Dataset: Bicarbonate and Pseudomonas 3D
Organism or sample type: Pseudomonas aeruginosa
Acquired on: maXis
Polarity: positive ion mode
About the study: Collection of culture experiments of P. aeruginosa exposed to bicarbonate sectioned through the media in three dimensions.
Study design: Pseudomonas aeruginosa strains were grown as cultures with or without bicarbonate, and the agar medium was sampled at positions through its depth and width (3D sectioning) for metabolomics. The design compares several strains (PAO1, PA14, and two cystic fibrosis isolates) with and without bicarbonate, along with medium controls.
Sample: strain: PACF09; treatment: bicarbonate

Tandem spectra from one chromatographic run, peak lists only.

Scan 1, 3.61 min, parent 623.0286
strong (>30%): 623.037 558.010 541.014 540.010 487.005 477.976 290.012 245.945 158.085 116.074

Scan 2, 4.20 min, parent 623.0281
strong (>30%): 623.037 558.009 540.014 530.635 450.888 425.135 353.949 331.950 290.003 158.965

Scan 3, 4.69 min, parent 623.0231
strong (>30%): 548.760 540.020 539.985 511.016 417.075 386.184 313.945 308.928 291.130 170.008

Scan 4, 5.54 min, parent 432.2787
strong (>30%): 432.279 413.284 338.088 319.147 283.144 260.164 251.137 225.166 149.033 131.086

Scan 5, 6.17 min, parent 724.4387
strong (>30%): 438.194 437.193
medium (5-30%): 560.519 456.778 439.199 312.189 307.219 307.186 282.863 249.182

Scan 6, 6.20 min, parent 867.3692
strong (>30%): 455.164 453.168
medium (5-30%): 641.951 605.589 603.547 582.102 536.126 456.171 454.166 393.468

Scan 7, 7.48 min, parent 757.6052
strong (>30%): 390.298
medium (5-30%): 392.300 391.300 185.075 184.072
weak (<5%): 586.648 467.207 390.375 189.025 179.157

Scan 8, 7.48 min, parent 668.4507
strong (>30%): 391.300 390.296
medium (5-30%): 513.167 392.304 379.163 301.137
weak (<5%): 395.893 389.343 389.204 345.243

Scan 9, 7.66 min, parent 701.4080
strong (>30%): 701.411 409.290 184.072
medium (5-30%): 556.399 555.349 503.243 410.295 315.105 265.141 185.076

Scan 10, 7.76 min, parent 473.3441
strong (>30%): 473.343
medium (5-30%): 454.246 375.225 305.827 299.189 219.119 161.091 158.055 120.087 109.106

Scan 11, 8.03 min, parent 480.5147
strong (>30%): 480.512
medium (5-30%): 417.222 343.011 284.292 267.099 259.090 238.225 208.060 170.989 133.083

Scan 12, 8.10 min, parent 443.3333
strong (>30%): 443.332
medium (5-30%): 298.189 254.085 223.165 184.070 175.113 166.060 161.095 133.097 129.053

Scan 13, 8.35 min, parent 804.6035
strong (>30%): 184.072
medium (5-30%): 804.605 177.115 164.928 161.123 133.084 113.135 106.869 89.058 87.053

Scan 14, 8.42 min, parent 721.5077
strong (>30%): 721.500 578.523 577.517
medium (5-30%): 679.387 579.517 391.256 184.072 157.086 146.044 133.087

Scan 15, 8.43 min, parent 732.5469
strong (>30%): 184.072
medium (5-30%): 732.558 593.553 591.533 590.506 405.294 378.336 256.098 185.073 184.116

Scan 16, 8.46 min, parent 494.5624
strong (>30%): 494.567
medium (5-30%): 399.067 371.100 322.347 305.291 270.314 242.281 239.094 95.088 89.058

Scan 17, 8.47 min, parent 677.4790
strong (>30%): 677.472 351.252
medium (5-30%): 378.345 372.752 351.204 350.286 349.270 291.190 139.116 133.087

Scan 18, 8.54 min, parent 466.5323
strong (>30%): 466.533
medium (5-30%): 407.293 303.145 215.263 182.150 166.053 161.093 158.017 129.987 85.102

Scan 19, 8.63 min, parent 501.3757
strong (>30%): 501.376
medium (5-30%): 289.224 241.153 233.118 202.083 184.073 148.142 142.941 124.991 124.086

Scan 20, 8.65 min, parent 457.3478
strong (>30%): 457.350
medium (5-30%): 409.302 353.852 327.169 325.320 300.156 263.163 209.004 184.019 129.084

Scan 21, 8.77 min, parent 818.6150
strong (>30%): 184.073
medium (5-30%): 816.719 675.619 634.586 633.571 421.287 310.240 185.074 177.104 175.089

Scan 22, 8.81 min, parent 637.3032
strong (>30%): 637.308 582.245 581.242 525.182 393.086 337.022
medium (5-30%): 583.244 526.183 469.119 239.053

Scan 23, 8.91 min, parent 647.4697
strong (>30%): 647.470
medium (5-30%): 524.472 423.216 389.316 349.266 312.207 264.266 224.176 151.135 126.060

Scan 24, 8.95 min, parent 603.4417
strong (>30%): 603.442
medium (5-30%): 435.315 425.246 333.271 333.164 324.241 322.233 312.298 277.135 203.089

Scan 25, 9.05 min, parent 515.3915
strong (>30%): 515.390
medium (5-30%): 513.299 512.591 439.835 332.251 221.115 184.076 158.961 133.083 126.979

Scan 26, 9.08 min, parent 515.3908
strong (>30%): 515.389
medium (5-30%): 513.297 474.362 435.203 391.342 350.264 349.267 257.248 163.150 96.085

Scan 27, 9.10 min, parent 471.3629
strong (>30%): 471.365
medium (5-30%): 468.532 427.245 348.944 291.194 223.150 189.118 179.105 125.022 114.056

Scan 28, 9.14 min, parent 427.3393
strong (>30%): 427.338 324.326
medium (5-30%): 425.294 266.063 187.125 181.118 167.071 109.098 95.085 71.962

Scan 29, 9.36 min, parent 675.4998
strong (>30%): 675.495
medium (5-30%): 655.524 433.318 399.432 265.117 247.124 199.042 189.107 184.074 126.091

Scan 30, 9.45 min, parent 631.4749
strong (>30%): 631.476
medium (5-30%): 628.569 593.461 332.262 307.236 277.202 266.164 155.080 130.094 124.084

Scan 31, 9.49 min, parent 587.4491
strong (>30%): 587.447
medium (5-30%): 407.286 389.304 252.156 229.201 227.129 215.946 189.107 165.111 124.085

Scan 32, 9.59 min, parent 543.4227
strong (>30%): 543.419
medium (5-30%): 484.482 314.100 270.246 266.180 260.161 256.216 227.177 217.105 111.119

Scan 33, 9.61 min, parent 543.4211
strong (>30%): 543.420
medium (5-30%): 540.491 332.113 315.235 259.135 229.192 215.088 139.107 136.088 133.097

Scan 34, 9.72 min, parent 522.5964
strong (>30%): 522.595
medium (5-30%): 270.315 123.116
weak (<5%): 520.572 447.967 308.320 273.037 214.872 184.072 179.109

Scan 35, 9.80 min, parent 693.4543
strong (>30%): 693.457
medium (5-30%): 691.450 551.496 550.475 549.488 520.518 506.347 505.352 321.245 184.076

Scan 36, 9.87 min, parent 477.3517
strong (>30%): 475.376 475.243 429.366 388.359 256.302 149.021 140.143 139.086 101.082 95.086

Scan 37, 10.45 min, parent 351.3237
strong (>30%): 349.307 284.297 124.998 107.086
medium (5-30%): 189.126 184.051 159.081 150.103 88.082 85.027

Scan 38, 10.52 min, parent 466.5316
strong (>30%): 466.534
medium (5-30%): 464.324 276.279 272.115 268.256 254.287 242.280 228.229 116.106 85.076

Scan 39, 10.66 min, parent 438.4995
strong (>30%): 438.502
medium (5-30%): 321.327 252.152 242.243 216.981 210.086 165.127 154.091 141.088 95.085

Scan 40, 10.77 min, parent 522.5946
strong (>30%): 522.598
medium (5-30%): 296.338 270.319
weak (<5%): 381.315 286.311 269.244 250.256 135.858 133.099 123.092

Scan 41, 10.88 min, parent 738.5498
strong (>30%): 738.546
medium (5-30%): 621.473 417.380 361.279 313.290 213.113 184.072 165.096 120.965 88.106

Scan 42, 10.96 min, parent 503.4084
strong (>30%): 503.413 501.425 500.347 487.391 276.249 184.899 173.116 151.047 133.060 101.068

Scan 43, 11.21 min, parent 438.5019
strong (>30%): 438.503
medium (5-30%): 390.391 271.021 240.267 236.119 187.092 185.021 141.088 109.099 85.101

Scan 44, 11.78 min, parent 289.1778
strong (>30%): 189.077 188.069 175.064 148.090 147.066 124.086
medium (5-30%): 227.201 189.135 146.058 93.062

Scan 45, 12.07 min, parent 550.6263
strong (>30%): 550.621
medium (5-30%): 515.492 390.269 285.083 280.138 268.309 233.032 130.154 109.099 101.070

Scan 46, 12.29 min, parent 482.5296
strong (>30%): 482.528 254.283
medium (5-30%): 480.552 465.527 464.521 282.319 258.322 258.279 230.250 226.251

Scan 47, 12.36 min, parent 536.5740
strong (>30%): 536.574
medium (5-30%): 492.537 286.311 284.299 283.317
weak (<5%): 477.162 282.304 251.033 149.028 97.105

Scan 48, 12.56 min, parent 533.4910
strong (>30%): 531.490 531.448 531.392 530.470 485.328 284.300 256.267 227.204 159.973 151.086

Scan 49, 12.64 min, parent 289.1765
strong (>30%): 188.072 175.063
medium (5-30%): 287.178 232.213 166.099 148.076 146.070 124.087 121.969 51.946

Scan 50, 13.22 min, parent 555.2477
strong (>30%): 309.087 270.057 268.061
medium (5-30%): 551.633 397.129 311.088 269.064 235.037 200.957 158.964

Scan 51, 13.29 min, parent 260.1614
strong (>30%): 260.162 175.061 147.066
medium (5-30%): 189.098 176.067 146.060 133.076 133.053 116.048 91.054

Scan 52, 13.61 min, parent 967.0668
strong (>30%): 923.013 922.005
medium (5-30%): 922.141 898.374 828.943 762.732 403.236 372.799 230.986 230.886

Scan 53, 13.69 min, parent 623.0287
strong (>30%): 623.037 540.022 539.989 519.680 375.848 358.086 232.926 230.898 127.987 123.012

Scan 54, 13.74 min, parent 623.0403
strong (>30%): 623.034 614.156 540.011 500.743 477.996 475.990 366.048 250.888 248.893 194.955

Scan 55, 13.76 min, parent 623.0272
strong (>30%): 623.026 539.996 532.207 524.167 494.747 490.164 417.027 404.390 244.904 238.873

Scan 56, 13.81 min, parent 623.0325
strong (>30%): 623.026 558.010 540.014 537.872 532.854 500.334 491.282 477.984 266.939 169.102

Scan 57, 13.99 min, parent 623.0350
strong (>30%): 623.027 560.044 540.009 494.230 491.005 477.975 414.114 248.994 194.985 178.812
